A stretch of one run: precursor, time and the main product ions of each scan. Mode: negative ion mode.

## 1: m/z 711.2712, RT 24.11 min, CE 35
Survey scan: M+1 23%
'694.3455','64' '693.4508','19' '676.4406','4' '675.7830','4' '669.3721','32' '667.3581','6' '651.4764','8' '582.4289','100' '565.3997','8' '564.2944','59'
'555.1324','6' '540.2222','4' '537.3333','20' '519.1694','4' '453.2042','23' '426.0909','4' '408.0680','4' '397.2758','4'

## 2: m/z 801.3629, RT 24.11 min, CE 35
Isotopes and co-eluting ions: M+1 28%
'784.4472','44' '783.4550','100' '771.4343','8' '766.3276','15' '765.4153','18' '673.4095','37' '672.3582','90' '655.2807','10' '654.4888','31' '636.4327','21'
'618.4725','9' '544.2382','5' '527.5122','14' '503.4536','5' '502.2866','5' '470.1240','5' '429.3775','8' '330.2007','6'

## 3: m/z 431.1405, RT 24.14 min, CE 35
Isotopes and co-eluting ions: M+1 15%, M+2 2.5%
'412.7753','4' '387.3933','9' '385.1021','4' '371.0604','9' '341.0619','34' '322.9263','3' '311.1115','3' '302.2012','4' '280.9400','8' '262.8293','4'
'258.1302','7' '178.9800','32' '161.0379','100' '143.0469','4'

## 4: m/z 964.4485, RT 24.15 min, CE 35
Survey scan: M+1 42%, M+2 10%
'946.6572','4' '945.5670','8' '685.5333','5' '558.4376','100' '287.2112','3'

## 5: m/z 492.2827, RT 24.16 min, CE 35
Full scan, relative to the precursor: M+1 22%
'448.4251','100' '301.9822','3'

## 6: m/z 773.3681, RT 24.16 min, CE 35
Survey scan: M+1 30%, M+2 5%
'757.3279','8' '756.3730','9' '745.3997','3' '744.5754','4' '731.4588','82' '730.3622','100' '713.5240','10' '712.6476','8' '711.6391','3' '687.4731','7'
'686.4737','6' '685.7665','5' '672.8488','3' '559.4141','3' '558.4297','3' '429.5101','3' '428.3858','3' '404.4896','3'

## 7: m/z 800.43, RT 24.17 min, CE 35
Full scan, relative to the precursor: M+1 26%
'782.5012','10' '735.9437','7' '712.8888','10' '709.9527','11' '707.9809','6' '694.5507','10' '672.3964','22' '650.6918','16' '642.3937','7' '610.1928','9'
'548.4682','8' '502.3561','100' '405.6646','6' '397.1823','6' '356.2626','21' '352.2151','10' '250.2563','11' '242.2343','9'

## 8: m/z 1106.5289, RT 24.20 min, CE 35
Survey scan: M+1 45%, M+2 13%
'1088.9987','3' '1088.3573','14' '1085.9397','8' '1070.5872','7' '1005.4617','14' '700.4028','100'

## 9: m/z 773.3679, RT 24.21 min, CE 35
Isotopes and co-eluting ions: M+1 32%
'757.4992','6' '756.4955','10' '744.4533','5' '731.4238','40' '730.3587','100' '713.5757','5' '712.5875','9' '700.3985','3' '687.3586','5' '686.3715','6'
'673.6785','3' '558.4777','2' '384.3070','2' '354.2602','2'

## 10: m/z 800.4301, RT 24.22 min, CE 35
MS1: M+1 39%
'782.5606','23' '778.8362','15' '769.5270','7' '756.5411','6' '735.4308','17' '697.6021','22' '672.4526','11' '671.3448','5' '601.5545','4' '575.7610','4'
'557.6569','48' '502.3212','100' '411.7186','5' '396.9787','9' '393.3163','6' '356.2611','37' '352.3599','19' '312.3317','4'

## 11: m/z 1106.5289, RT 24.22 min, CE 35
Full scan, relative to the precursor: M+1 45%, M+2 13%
'1089.3745','11' '1088.4604','14' '1087.0095','2' '1071.5342','4' '1070.2520','2' '1006.4375','10' '1005.4418','20' '988.2679','3' '943.1742','2' '885.3481','3'
'701.4587','44' '700.4997','100'

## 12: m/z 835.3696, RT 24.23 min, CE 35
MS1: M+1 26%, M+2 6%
'818.2975','6' '817.4625','13' '799.1290','8' '791.2564','10' '781.6793','4' '757.3104','4' '745.7075','24' '745.0241','6' '715.8157','7' '715.1310','7'
'710.3939','3' '688.6531','3' '673.4512','100' '656.5229','17' '654.6370','10' '646.5930','4' '595.6909','4' '544.4121','9'

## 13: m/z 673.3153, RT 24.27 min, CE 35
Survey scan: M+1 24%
'656.5022','100' '655.3415','27' '638.3771','8' '631.4542','12' '613.3903','2' '544.4460','48' '527.4203','10' '526.3365','9' '499.3654','15' '415.4153','4'
'397.3551','13' '380.2552','2' '370.1659','3' '353.2482','4' '284.0879','2' '241.1899','6'

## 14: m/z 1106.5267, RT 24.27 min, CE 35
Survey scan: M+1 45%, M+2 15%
'1088.5837','20' '1086.0309','6' '1042.6567','2' '1024.5469','4' '1005.5107','38' '987.4778','6' '960.5908','2' '856.3185','2' '700.4550','100'

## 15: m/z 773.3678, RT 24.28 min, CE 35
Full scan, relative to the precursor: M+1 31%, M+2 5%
'757.5427','11' '756.3603','7' '745.4841','6' '744.3937','5' '731.5197','73' '730.4594','100' '729.5203','8' '713.5066','11' '712.4019','11' '687.3796','5'
'686.3682','5' '685.4097','5' '674.4288','4' '673.3901','6' '558.6425','2' '385.3598','3'

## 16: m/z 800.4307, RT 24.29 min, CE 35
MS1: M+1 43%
'791.5708','16' '782.6000','11' '776.4792','27' '765.4886','18' '740.3303','8' '711.9338','9' '709.8367','9' '694.5875','19' '650.6153','8' '557.4550','46'
'503.4218','11' '502.5076','100' '501.8573','13' '484.3774','24' '356.1301','63' '352.2414','18' '296.9226','8' '242.2424','21'

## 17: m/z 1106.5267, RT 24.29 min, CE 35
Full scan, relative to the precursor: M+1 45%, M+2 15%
'1089.6106','9' '1088.8088','9' '1071.4902','4' '1070.4995','3' '1025.8362','2' '1024.7028','2' '1006.3538','19' '1005.4026','41' '988.6964','3' '987.5117','4'
'960.4747','3' '946.4695','4' '903.5264','2' '886.6177','3' '701.6351','47' '700.4782','100'

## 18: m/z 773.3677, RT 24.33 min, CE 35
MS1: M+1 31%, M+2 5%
'756.4954','8' '755.4414','12' '744.4250','2' '743.4395','4' '730.4507','53' '729.4364','100' '712.5601','6' '711.3869','8' '699.4125','3' '686.4044','5'
'685.4058','10' '672.4306','5' '557.3713','4' '354.2252','6'

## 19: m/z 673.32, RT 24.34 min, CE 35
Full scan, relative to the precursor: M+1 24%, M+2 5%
'656.4525','100' '655.4090','22' '642.4953','3' '638.5146','9' '631.5482','10' '613.1461','3' '544.3816','50' '527.4215','11' '526.4702','5' '517.4216','2'
'508.5695','2' '499.3668','15' '415.3302','6' '397.3008','11' '370.2193','3' '353.4241','4' '241.1300','3'

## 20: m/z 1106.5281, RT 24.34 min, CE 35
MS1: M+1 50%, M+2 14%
'1088.5718','26' '1085.7832','11' '1070.2588','4' '1060.6196','3' '1024.6060','6' '1005.6670','32' '1005.0635','3' '942.4100','3' '885.1423','3' '700.4415','100'

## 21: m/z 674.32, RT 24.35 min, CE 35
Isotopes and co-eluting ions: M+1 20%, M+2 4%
'657.4567','100' '656.4417','100' '655.4462','22' '639.3253','10' '638.3145','13' '631.4471','12' '545.4659','40' '544.4438','62' '528.5266','14' '527.3917','21'
'526.1345','11' '500.2278','11' '499.3191','12' '416.4271','5' '415.3737','14' '398.2493','12' '397.2527','17' '242.1908','5'

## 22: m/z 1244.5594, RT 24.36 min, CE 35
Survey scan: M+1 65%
'1226.6968','100' '1210.5188','3' '1208.5410','21' '1192.5618','7' '1174.5203','2' '1097.5942','49' '1079.5945','10' '1063.5635','3' '1000.4153','3' '999.6243','6'
'594.2441','2'

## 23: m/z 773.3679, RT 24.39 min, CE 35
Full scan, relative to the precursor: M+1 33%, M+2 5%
'755.3811','11' '743.5391','2' '729.4073','100' '711.4156','10' '699.4523','4' '685.3241','12' '672.3460','4' '557.3866','3' '354.3232','4'

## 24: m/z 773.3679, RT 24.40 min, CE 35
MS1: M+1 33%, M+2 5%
'756.4316','5' '755.4176','10' '744.5397','2' '743.4883','3' '730.4368','47' '729.3947','100' '712.4089','6' '711.4136','9' '699.4710','3' '686.4103','3'
'685.3636','11' '672.3940','4' '557.3092','3' '384.2279','2' '354.2374','5'

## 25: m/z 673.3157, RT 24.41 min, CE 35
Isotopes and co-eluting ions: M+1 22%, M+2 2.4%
'656.4442','100' '655.4678','33' '643.7311','4' '638.5469','11' '631.3220','12' '611.5731','2' '544.4478','53' '527.4070','12' '526.6245','8' '517.2183','3'
'508.4188','3' '499.2538','11' '415.2755','6' '397.3589','17' '370.3443','5' '353.3054','7' '265.3019','2' '241.2367','5'

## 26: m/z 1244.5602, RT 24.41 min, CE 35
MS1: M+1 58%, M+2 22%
'1226.5691','100' '1210.6760','3' '1208.5282','28' '1192.4825','11' '1174.7521','3' '1097.4611','37' '1079.4878','12' '1063.7028','5' '999.5295','3'

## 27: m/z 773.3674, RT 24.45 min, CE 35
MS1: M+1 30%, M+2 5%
'755.4099','11' '743.5174','4' '729.4336','100' '711.3859','12' '699.4333','4' '685.4233','9' '672.5054','3' '667.5339','3' '354.3289','3'

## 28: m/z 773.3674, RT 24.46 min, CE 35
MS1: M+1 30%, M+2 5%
'756.4566','6' '755.4246','11' '730.3810','57' '729.4327','100' '712.4535','5' '711.3923','8' '700.5604','2' '699.4276','3' '686.4678','5' '685.3821','10'
'672.4214','4' '557.3527','3' '354.3322','4'

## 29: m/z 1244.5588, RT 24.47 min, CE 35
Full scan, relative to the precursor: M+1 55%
'1226.5168','100' '1210.7081','8' '1209.6763','4' '1208.4846','25' '1192.5168','7' '1184.5737','2' '1174.4761','4' '1097.4905','30' '1079.5740','11' '1063.7817','3'
'999.4559','4'

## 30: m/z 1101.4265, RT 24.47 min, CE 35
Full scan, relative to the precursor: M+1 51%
'1083.2823','4' '1003.4692','100' '985.5405','6' '973.5225','5' '602.4636','2' '600.3203','3' '513.3829','3'

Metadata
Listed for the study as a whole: food metagenome, blank sample
Instrument: LTQ-FT (Thermo Fisher Scientific)
Run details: food: Yogurt; organism: food metagenome
Project: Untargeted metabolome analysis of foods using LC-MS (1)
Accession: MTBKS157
